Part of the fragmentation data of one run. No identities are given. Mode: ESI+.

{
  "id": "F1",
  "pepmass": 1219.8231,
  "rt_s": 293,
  "ions": [[389.2697, 999], [407.2800, 865], [353.2488, 712], [371.2594, 400], [390.2730, 264], [408.2835, 226], [813.5503, 220], [354.2521, 182], [335.2385, 124], [814.5544, 123], [372.2633, 110], [795.5395, 42]]
}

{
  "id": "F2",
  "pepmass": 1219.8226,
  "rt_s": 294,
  "ions": [[407.2803, 999], [389.2700, 568], [353.2489, 284], [408.2835, 257], [371.2594, 216], [390.2734, 140], [354.2519, 69], [372.2632, 53], [409.2859, 44]]
}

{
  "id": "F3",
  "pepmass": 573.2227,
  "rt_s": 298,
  "ions": [[448.1396, 999], [449.1445, 264], [283.0610, 238], [166.0856, 235], [450.1458, 92], [167.0909, 63], [284.0636, 44]]
}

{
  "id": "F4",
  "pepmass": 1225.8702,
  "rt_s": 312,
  "ions": [[373.2752, 999], [355.2646, 565], [374.2784, 260], [817.5820, 258], [356.2679, 141], [818.5857, 135], [799.5721, 79], [391.2853, 71], [800.5751, 41]]
}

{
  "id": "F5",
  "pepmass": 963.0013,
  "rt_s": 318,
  "ions": [[507.1347, 999], [508.1367, 239], [500.2469, 237], [491.2480, 181], [85.0262, 151], [817.4086, 138], [147.0651, 137], [217.1931, 131], [207.1735, 128], [109.1023, 121], [471.3508, 118], [817.4580, 117], [173.1318, 111], [203.1761, 111], [331.0990, 111], [491.7527, 111]]
}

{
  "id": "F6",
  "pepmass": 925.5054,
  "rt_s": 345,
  "ions": [[423.3629, 999], [145.0501, 326], [424.3662, 304], [405.3525, 223], [141.0181, 141], [127.0387, 124], [217.1948, 118], [163.0609, 114], [203.1796, 94], [189.1642, 78], [599.3956, 76], [201.1629, 73], [567.4032, 66], [406.3579, 65], [425.3686, 62], [922.0128, 62], [365.3208, 62], [191.1797, 54], [159.0287, 51], [177.1636, 51], [215.1811, 48], [205.1595, 44]]
}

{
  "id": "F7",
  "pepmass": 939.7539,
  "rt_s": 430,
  "ions": [[639.4886, 999], [357.2326, 420], [640.4926, 376], [375.2448, 215], [339.2232, 179], [641.4755, 139], [345.2409, 88], [358.2357, 68], [340.2263, 52], [376.2460, 45], [642.4737, 45]]
}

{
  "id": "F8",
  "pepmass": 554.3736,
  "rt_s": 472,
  "ions": [[554.3725, 999], [551.6325, 138], [299.1938, 78], [199.1364, 49]]
}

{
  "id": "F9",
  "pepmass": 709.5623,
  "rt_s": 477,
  "ions": [[353.2690, 999], [379.2833, 703], [380.2872, 165], [354.2708, 110]]
}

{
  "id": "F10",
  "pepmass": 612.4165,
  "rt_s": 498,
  "ions": [[612.4175, 999], [117.0886, 50]]
}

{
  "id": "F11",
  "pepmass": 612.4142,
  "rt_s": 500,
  "ions": [[612.4129, 999], [283.2676, 71], [475.1686, 35]]
}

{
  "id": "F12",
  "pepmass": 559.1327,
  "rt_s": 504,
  "ions": [[559.1324, 999], [357.0708, 54], [223.0663, 48], [299.0666, 43], [300.0701, 42], [287.0069, 40], [225.0635, 36], [358.0706, 34], [355.0719, 30], [224.0659, 29], [301.0530, 25], [226.0428, 25], [207.0371, 23], [227.0426, 20], [184.8899, 19], [356.0813, 18], [269.0005, 16], [281.0482, 16], [282.0544, 15]]
}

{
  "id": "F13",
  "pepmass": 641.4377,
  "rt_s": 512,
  "ions": [[641.4366, 999], [283.2633, 172], [311.2944, 109], [638.5986, 86], [171.0125, 53], [153.0038, 48]]
}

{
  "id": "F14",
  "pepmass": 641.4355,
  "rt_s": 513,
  "ions": [[641.4359, 999], [311.2993, 118], [121.0150, 54], [283.2663, 39], [638.6075, 38], [285.8126, 36], [137.0082, 35], [389.2542, 34]]
}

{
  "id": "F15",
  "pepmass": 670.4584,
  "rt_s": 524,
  "ions": [[670.4576, 999], [162.9078, 70], [175.1398, 47]]
}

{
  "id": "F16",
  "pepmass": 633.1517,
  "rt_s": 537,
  "ions": [[633.1512, 999], [357.0696, 118], [355.0696, 82], [223.0617, 63], [301.0616, 58], [268.9966, 55], [373.0963, 50], [356.0747, 50], [311.2979, 49], [287.0068, 48], [299.0662, 47], [283.2680, 42], [285.0061, 39], [358.0692, 37], [281.0521, 35], [361.0275, 32], [343.0175, 31], [226.0440, 30], [286.0152, 30], [300.0684, 28], [374.0913, 26], [225.0613, 26]]
}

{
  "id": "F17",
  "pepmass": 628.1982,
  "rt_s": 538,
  "ions": [[355.0710, 999], [223.0647, 496], [299.0642, 439], [356.0723, 384], [285.0113, 271], [281.0537, 250], [357.0693, 240], [225.0444, 228], [371.1047, 224], [359.0295, 211], [267.0018, 167], [429.0911, 126], [300.0637, 121], [286.0087, 116], [224.0642, 98], [372.1037, 94], [341.0187, 85], [301.0617, 81], [267.9989, 76], [73.0461, 65], [149.0437, 64], [167.0577, 61]]
}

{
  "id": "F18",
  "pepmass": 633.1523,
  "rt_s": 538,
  "ions": [[633.1517, 999], [357.0717, 146], [355.0710, 86], [299.0662, 55], [223.0630, 52], [358.0667, 52], [225.0650, 45], [301.0613, 40], [356.0710, 38], [224.0652, 38], [285.0111, 31], [73.0469, 28], [372.1028, 26], [267.0004, 25], [359.0720, 24], [343.0210, 23], [227.0389, 23], [281.0515, 22], [268.9997, 21], [431.0901, 21], [359.0283, 21], [361.0214, 20]]
}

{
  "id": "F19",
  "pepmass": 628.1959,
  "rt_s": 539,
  "ions": [[355.0722, 999], [223.0642, 539], [299.0634, 457], [356.0720, 428], [285.0108, 399], [359.0305, 239], [357.0685, 230], [225.0438, 197], [266.9989, 196], [371.1043, 195], [281.0516, 174], [341.0181, 171], [300.0623, 136], [207.0338, 94], [73.0450, 91], [373.0869, 85], [360.0296, 85], [282.0519, 81], [224.0651, 80], [429.0901, 79], [372.1021, 77], [297.0881, 71]]
}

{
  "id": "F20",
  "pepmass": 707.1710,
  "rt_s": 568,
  "ions": [[707.1700, 999], [355.0746, 59], [356.0732, 50], [357.0673, 48], [223.0648, 47], [299.0641, 42], [225.0626, 34], [301.0607, 32], [285.0132, 30], [358.0710, 30], [300.0623, 28], [431.0911, 22], [227.0400, 21], [268.9980, 18], [373.0993, 18], [359.0196, 17], [224.0687, 17], [287.0114, 16], [429.0869, 16], [281.0540, 15], [360.0333, 15], [361.0299, 14]]
}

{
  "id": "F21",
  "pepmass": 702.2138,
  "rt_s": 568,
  "ions": [[355.0724, 999], [223.0642, 492], [299.0637, 491], [356.0725, 475], [359.0293, 419], [281.0523, 270], [357.0679, 240], [341.0196, 236], [285.0110, 233], [360.0290, 196], [371.1051, 195], [429.0894, 181], [267.0004, 144], [430.0918, 143], [225.0442, 138], [300.0639, 133], [372.1051, 122], [297.0831, 109], [73.0465, 108], [224.0668, 97], [167.0556, 92], [342.0223, 88]]
}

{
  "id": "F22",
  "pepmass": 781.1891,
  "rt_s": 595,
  "ions": [[781.1885, 999], [357.0706, 129], [355.0695, 115], [356.0723, 83], [299.0654, 78], [223.0652, 70], [373.1073, 56], [361.0282, 47], [360.0307, 44], [73.0463, 42], [301.0600, 36], [286.0149, 34], [359.0289, 34], [285.0150, 32], [342.0189, 30], [281.0518, 28], [300.0615, 27], [224.0662, 26], [358.0738, 25], [267.0027, 25], [287.0112, 24], [431.0854, 24]]
}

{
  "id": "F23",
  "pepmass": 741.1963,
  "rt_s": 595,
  "ions": [[299.0635, 999], [359.0306, 515], [149.0452, 376], [281.0516, 374], [415.0393, 326], [225.0441, 305], [300.0644, 269], [239.0974, 266], [341.0184, 254], [167.0564, 246], [355.0702, 241], [147.0658, 227], [221.0853, 203], [360.0311, 196], [344.9788, 154], [301.0615, 147], [282.0535, 134], [416.0356, 132], [429.0916, 120], [417.0338, 110], [285.0123, 91], [356.0737, 87]]
}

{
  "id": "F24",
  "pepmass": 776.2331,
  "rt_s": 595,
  "ions": [[355.0710, 999], [299.0642, 388], [223.0654, 385], [371.1030, 379], [356.0722, 359], [359.0306, 336], [429.0907, 281], [281.0529, 228], [285.0121, 198], [357.0702, 186], [341.0194, 144], [297.0825, 144], [430.0928, 134], [267.0011, 117], [300.0638, 117], [360.0306, 115], [372.1021, 91], [286.0124, 90], [167.0547, 84], [445.1173, 82], [373.0985, 74], [282.0545, 73]]
}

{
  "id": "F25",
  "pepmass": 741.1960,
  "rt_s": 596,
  "ions": [[299.0634, 999], [359.0303, 489], [281.0522, 470], [239.0955, 334], [149.0456, 323], [300.0636, 295], [415.0379, 279], [341.0196, 263], [225.0447, 244], [167.0557, 227], [355.0720, 210], [282.0533, 172], [301.0623, 171], [221.0869, 171], [360.0299, 148], [147.0665, 145], [344.9778, 127], [429.0922, 117], [285.0114, 102], [342.0182, 101], [416.0374, 89], [361.0303, 87]]
}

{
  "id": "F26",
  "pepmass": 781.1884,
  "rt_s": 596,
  "ions": [[781.1896, 999], [355.0719, 184], [357.0710, 137], [356.0708, 113], [358.0692, 75], [301.0642, 61], [285.0118, 59], [359.0297, 56], [299.0659, 56], [361.0295, 50], [371.1031, 50], [300.0639, 47], [373.0979, 44], [287.0120, 40], [343.0158, 39], [223.0662, 38], [360.0304, 38], [430.0848, 36], [341.0193, 34], [431.0864, 33], [281.0504, 33], [372.0991, 32]]
}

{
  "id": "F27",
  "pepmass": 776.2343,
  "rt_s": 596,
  "ions": [[355.0720, 999], [223.0646, 375], [299.0632, 368], [356.0710, 357], [359.0299, 333], [371.1035, 284], [357.0675, 250], [429.0907, 224], [285.0105, 206], [281.0527, 158], [341.0179, 157], [360.0312, 148], [225.0446, 147], [372.0992, 132], [167.0549, 113], [430.0915, 111], [445.1165, 106], [300.0643, 105], [297.0843, 100], [149.0444, 81], [431.0908, 80], [266.9986, 79]]
}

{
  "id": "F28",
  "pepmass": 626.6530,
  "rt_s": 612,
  "ions": [[623.0330, 999], [624.0356, 610], [559.0134, 115], [541.0067, 107], [542.0098, 82], [476.9975, 72], [625.0435, 70], [456.9882, 60], [190.9019, 53], [478.9899, 52], [540.0090, 51], [394.9788, 50], [622.0234, 49], [355.0682, 43]]
}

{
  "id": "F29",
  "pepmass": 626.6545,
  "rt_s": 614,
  "ions": [[623.0330, 999], [624.0328, 892], [541.0148, 207], [456.9943, 94], [393.9744, 92], [559.0249, 78], [355.0757, 74], [394.9755, 74], [477.9921, 70], [624.4274, 67], [625.0434, 65], [542.0206, 62], [622.0263, 62], [289.9434, 59], [416.9749, 57], [412.9808, 54], [190.9016, 50], [352.9506, 48], [479.9973, 45], [223.0645, 43]]
}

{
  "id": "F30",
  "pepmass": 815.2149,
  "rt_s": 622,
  "ions": [[355.0705, 999], [299.0642, 622], [356.0717, 360], [239.0955, 292], [359.0293, 254], [149.0458, 244], [285.0123, 244], [281.0527, 241], [221.0841, 217], [415.0383, 217], [357.0692, 195], [225.0441, 155], [300.0639, 144], [282.0526, 122], [167.0570, 115], [147.0659, 94], [267.0020, 89], [341.0210, 88], [416.0375, 82], [344.9799, 74], [418.9946, 72], [207.0321, 70]]
}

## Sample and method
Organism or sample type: Acinonyx jubatus
MS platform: maXis
Study: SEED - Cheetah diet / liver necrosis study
